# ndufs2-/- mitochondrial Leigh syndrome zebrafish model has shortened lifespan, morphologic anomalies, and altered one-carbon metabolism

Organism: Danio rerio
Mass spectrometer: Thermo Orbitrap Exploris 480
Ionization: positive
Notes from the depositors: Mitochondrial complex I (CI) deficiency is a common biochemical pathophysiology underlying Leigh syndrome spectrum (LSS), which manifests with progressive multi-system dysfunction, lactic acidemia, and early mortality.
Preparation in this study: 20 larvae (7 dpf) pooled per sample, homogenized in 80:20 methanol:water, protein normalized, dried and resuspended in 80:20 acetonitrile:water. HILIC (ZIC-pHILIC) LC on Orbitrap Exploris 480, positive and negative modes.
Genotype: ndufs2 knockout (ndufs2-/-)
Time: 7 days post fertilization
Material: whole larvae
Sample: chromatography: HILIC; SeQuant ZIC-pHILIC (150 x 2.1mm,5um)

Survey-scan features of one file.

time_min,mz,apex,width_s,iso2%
7.15,218.068,2.6e5,10,-
7.15,243.134,2.4e5,11,-
7.15,213.028,2.4e5,7,-
7.15,229.119,2.3e5,17,-
7.15,158.045,2.0e5,9,-
7.15,276.076,1.8e5,7,-
7.15,273.109,1.8e5,10,-
7.15,450.123,1.6e5,10,-
7.15,246.182,1.6e5,11,-
7.15,472.117,1.4e5,9,-
7.15,804.216,1.4e5,10,-
7.15,487.159,1.2e5,13,-
7.15,211.060,1.1e5,11,-
7.15,188.103,9.3e4,11,-
7.15,188.092,8.4e4,26,-
7.18,133.061,1.8e6,7,-
7.18,192.052,1.2e6,10,-
7.18,255.086,9.8e5,11,-
7.18,233.107,9.8e5,11,-
7.18,115.050,8.1e5,10,-
7.18,385.130,6.7e5,11,-
7.18,208.083,5.8e5,10,-
7.18,237.075,5.8e5,10,-
7.18,197.054,4.3e5,7,-
7.18,293.042,3.8e5,13,-
7.18,289.134,3.1e5,10,-
7.18,284.134,2.5e5,11,-
7.18,175.072,2.2e5,10,-
7.18,276.066,2.0e5,7,-
7.18,155.043,1.9e5,6,-
7.18,84.045,1.9e5,11,-
7.18,136.022,1.7e5,29,-
7.18,804.203,1.6e5,9,-
7.18,195.065,1.3e5,9,-
7.18,281.125,1.1e5,10,-
7.18,166.073,1.1e5,11,-
7.18,129.066,1.0e5,13,-
7.18,195.113,1.0e5,19,-
7.18,279.102,8.9e4,7,-
7.20,786.166,1.6e6,11,-
